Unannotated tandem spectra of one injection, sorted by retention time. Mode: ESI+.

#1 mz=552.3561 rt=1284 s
'188.104','1'
'311.296','2'
'337.311','3'
'338.315','1'
'549.853','3'
'550.352','2'
'552.356','100'

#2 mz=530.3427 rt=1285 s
'311.295','1'
'337.312','2'
'338.314','1'
'495.401','1'
'527.841','2'
'528.342','1'
'530.343','100'

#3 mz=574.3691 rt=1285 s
'166.090','1'
'311.295','2'
'337.311','2'
'338.314','1'
'441.298','1'
'539.349','3'
'539.849','2'
'540.349','1'
'571.866','6'
'572.366','3'
'572.868','3'
'574.369','100'

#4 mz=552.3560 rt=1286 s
'311.295','1'
'337.311','2'
'338.313','1'
'549.853','4'
'550.354','2'
'552.356','100'

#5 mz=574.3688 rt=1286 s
'89.060','1'
'166.091','1'
'311.293','1'
'337.311','3'
'338.314','1'
'441.298','1'
'539.348','2'
'539.845','1'
'571.865','5'
'572.365','2'
'572.866','1'
'574.369','100'

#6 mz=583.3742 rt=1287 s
'89.060','1'
'311.295','4'
'312.298','2'
'552.355','2'
'552.859','1'
'581.377','1'
'583.374','100'

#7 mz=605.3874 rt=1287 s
'90.977','1'
'158.965','2'
'311.295','3'
'312.299','1'
'574.368','4'
'574.871','1'
'603.383','1'
'605.387','100'

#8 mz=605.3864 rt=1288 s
'158.964','1'
'311.295','4'
'312.298','1'
'574.370','4'
'574.870','2'
'603.380','1'
'605.387','100'

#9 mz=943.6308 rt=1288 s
'309.280','2'
'941.085','2'
'941.588','3'
'941.654','4'
'942.091','2'
'943.631','100'

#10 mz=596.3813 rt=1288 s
'309.278','1'
'311.295','1'
'337.311','2'
'561.359','3'
'561.861','2'
'562.365','1'
'593.879','4'
'594.379','3'
'594.876','2'
'596.382','100'

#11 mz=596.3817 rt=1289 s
'311.295','1'
'337.311','2'
'561.362','2'
'561.865','1'
'562.362','1'
'593.881','3'
'594.381','2'
'594.880','1'
'596.382','100'

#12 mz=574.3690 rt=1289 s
'311.295','1'
'337.310','3'
'338.314','1'
'441.297','1'
'571.866','1'
'572.367','1'
'572.459','1'
'574.369','100'

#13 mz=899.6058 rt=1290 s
'441.300','2'
'897.567','2'
'897.626','3'
'899.607','100'

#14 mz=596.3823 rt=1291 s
'309.279','1'
'311.296','1'
'337.311','4'
'338.313','1'
'561.363','1'
'593.881','1'
'594.385','1'
'596.383','100'

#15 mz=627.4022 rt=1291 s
'197.080','1'
'311.295','3'
'374.233','1'
'596.382','4'
'596.884','2'
'625.402','1'
'625.893','2'
'627.402','100'

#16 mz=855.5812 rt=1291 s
'441.298','66'
'442.301','4'
'853.579','2'
'855.580','100'

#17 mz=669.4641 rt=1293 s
'131.049','4'
'309.278','2'
'666.927','2'
'667.429','2'
'667.461','3'
'669.466','100'

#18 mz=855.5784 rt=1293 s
'441.298','86'
'442.300','4'
'853.600','4'
'855.580','100'

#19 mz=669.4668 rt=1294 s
'131.049','2'
'309.279','2'
'667.474','2'
'669.466','100'

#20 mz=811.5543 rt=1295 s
'809.558','3'
'811.554','100'

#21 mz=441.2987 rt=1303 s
'315.156','7'
'316.160','1'
'439.377','4'
'441.298','100'

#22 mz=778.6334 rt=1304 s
'360.326','4'
'441.298','100'
'442.301','32'
'443.304','5'

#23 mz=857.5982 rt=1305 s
'441.299','28'
'442.302','6'
'855.537','6'
'855.740','4'
'856.041','6'
'857.597','100'

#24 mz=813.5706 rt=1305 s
'811.518','6'
'811.552','5'
'812.019','4'
'813.569','100'

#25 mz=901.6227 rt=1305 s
'899.561','4'
'899.623','4'
'900.062','6'
'901.622','100'

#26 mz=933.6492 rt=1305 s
'664.452','8'
'931.625','8'
'933.645','100'

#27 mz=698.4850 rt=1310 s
'131.049','3'
'309.279','3'
'363.116','1'
'664.440','1'
'696.462','2'
'698.486','100'

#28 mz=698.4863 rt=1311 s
'115.112','1'
'131.049','2'
'309.280','2'
'363.113','1'
'695.950','1'
'696.461','2'
'696.953','1'
'698.487','100'

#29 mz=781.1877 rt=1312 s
'73.047','3'
'309.279','3'
'778.572','4'
'781.187','100'

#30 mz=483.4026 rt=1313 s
'481.350','10'
'483.403','100'

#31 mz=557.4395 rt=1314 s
'555.421','2'
'557.438','100'

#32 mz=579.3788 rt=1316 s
'309.278','2'
'579.378','100'

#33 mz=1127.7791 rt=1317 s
'815.548','5'
'816.550','2'
'845.521','2'
'887.570','2'
'901.584','1'
'987.659','2'
'988.661','1'
'1001.670','3'
'1002.676','2'
'1013.675','4'
'1014.675','2'
'1015.678','1'
'1027.689','3'
'1028.695','1'
'1125.760','6'
'1127.777','100'

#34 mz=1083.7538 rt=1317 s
'171.138','1'
'309.279','1'
'771.522','3'
'772.528','1'
'801.497','1'
'843.544','2'
'844.551','1'
'857.562','1'
'943.633','2'
'957.651','1'
'958.648','1'
'969.647','2'
'970.650','1'
'983.664','1'
'984.669','1'
'1081.736','5'
'1083.752','100'

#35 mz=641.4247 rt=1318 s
'308.257','1'
'309.280','1'
'374.234','1'
'624.462','2'
'639.409','1'
'639.909','1'
'641.423','100'

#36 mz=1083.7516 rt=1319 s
'309.278','1'
'489.267','1'
'687.392','1'
'771.523','3'
'772.525','1'
'801.497','1'
'843.545','2'
'844.547','1'
'857.561','1'
'943.632','1'
'944.635','1'
'957.648','1'
'958.651','1'
'969.647','3'
'970.651','2'
'971.657','1'
'983.664','1'
'984.669','1'
'1081.736','8'
'1083.752','100'

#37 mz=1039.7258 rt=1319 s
'171.138','2'
'309.279','2'
'727.502','2'
'799.513','1'
'800.519','1'
'899.605','1'
'925.620','1'
'926.627','1'
'1037.710','6'
'1039.726','100'

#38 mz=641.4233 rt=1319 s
'171.138','1'
'309.279','1'
'374.233','1'
'624.462','2'
'639.910','1'
'641.423','100'

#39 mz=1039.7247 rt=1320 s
'309.279','1'
'445.241','1'
'727.494','2'
'728.496','1'
'757.469','1'
'799.516','1'
'813.529','1'
'899.603','1'
'913.625','1'
'925.622','1'
'1037.708','16'
'1039.723','100'

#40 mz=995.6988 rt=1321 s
'171.138','1'
'309.279','1'
'683.471','1'
'993.682','11'
'995.699','100'

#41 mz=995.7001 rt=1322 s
'309.279','1'
'993.684','19'
'995.700','100'

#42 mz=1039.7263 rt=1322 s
'727.497','2'
'728.502','1'
'799.521','2'
'899.609','1'
'1037.710','34'
'1039.725','100'

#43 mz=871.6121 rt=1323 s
'665.461','2'
'869.046','2'
'871.611','100'

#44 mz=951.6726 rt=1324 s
'639.442','1'
'949.657','22'
'951.672','100'

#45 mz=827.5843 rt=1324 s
'309.278','2'
'827.585','100'

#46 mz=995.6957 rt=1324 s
'755.490','2'
'993.683','38'
'995.698','100'

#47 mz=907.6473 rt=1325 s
'309.278','2'
'905.630','18'
'907.646','100'

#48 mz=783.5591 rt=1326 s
'309.281','4'
'648.462','3'
'751.484','4'
'751.993','4'
'781.496','3'
'781.998','4'
'783.559','100'

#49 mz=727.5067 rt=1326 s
'309.279','3'
'725.478','2'
'727.507','100'

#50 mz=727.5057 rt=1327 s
'309.278','2'
'725.515','2'
'727.508','100'

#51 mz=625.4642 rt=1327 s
'623.404','2'
'623.466','5'
'623.909','3'
'625.465','100'

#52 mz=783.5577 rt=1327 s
'309.278','3'
'648.459','4'
'751.488','4'
'751.991','4'
'781.496','7'
'781.999','4'
'783.558','100'

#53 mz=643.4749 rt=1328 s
'308.257','3'
'374.233','2'
'624.462','3'
'640.918','11'
'641.422','16'
'641.472','1'
'641.923','10'
'643.475','100'

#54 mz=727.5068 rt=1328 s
'177.113','1'
'309.279','2'
'724.964','1'
'725.465','1'
'727.508','100'

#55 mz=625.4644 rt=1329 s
'623.405','3'
'623.466','4'
'625.464','100'

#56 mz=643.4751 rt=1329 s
'308.256','2'
'374.234','1'
'624.462','1'
'640.917','6'
'641.422','10'
'641.470','1'
'641.923','7'
'643.475','100'

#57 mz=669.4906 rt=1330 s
'593.375','2'
'667.462','3'
'669.491','100'

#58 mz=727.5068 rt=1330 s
'173.153','1'
'309.279','2'
'727.507','100'

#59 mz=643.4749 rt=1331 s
'308.255','2'
'374.234','1'
'624.461','1'
'640.917','7'
'641.421','11'
'641.924','7'
'643.475','100'

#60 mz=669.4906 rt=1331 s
'593.374','2'
'667.437','2'
'667.484','4'
'667.936','2'
'669.490','100'

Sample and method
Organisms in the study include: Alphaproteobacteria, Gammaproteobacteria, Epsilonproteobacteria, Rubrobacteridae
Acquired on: maXis
Preparation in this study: Cultures (100 mL, mostly ASW/HD 1:10) grown 3-5 days; biomass extracted with acetone, reconstituted in acetonitrile; UPLC C18 column, positive ESI, Bruker maXis HD QToF, data-dependent MS/MS.
Sample: extract: acetone extract of biomass; method: C18 reversed phase, positive ESI, maXis QToF; material: bacterial cells
Title: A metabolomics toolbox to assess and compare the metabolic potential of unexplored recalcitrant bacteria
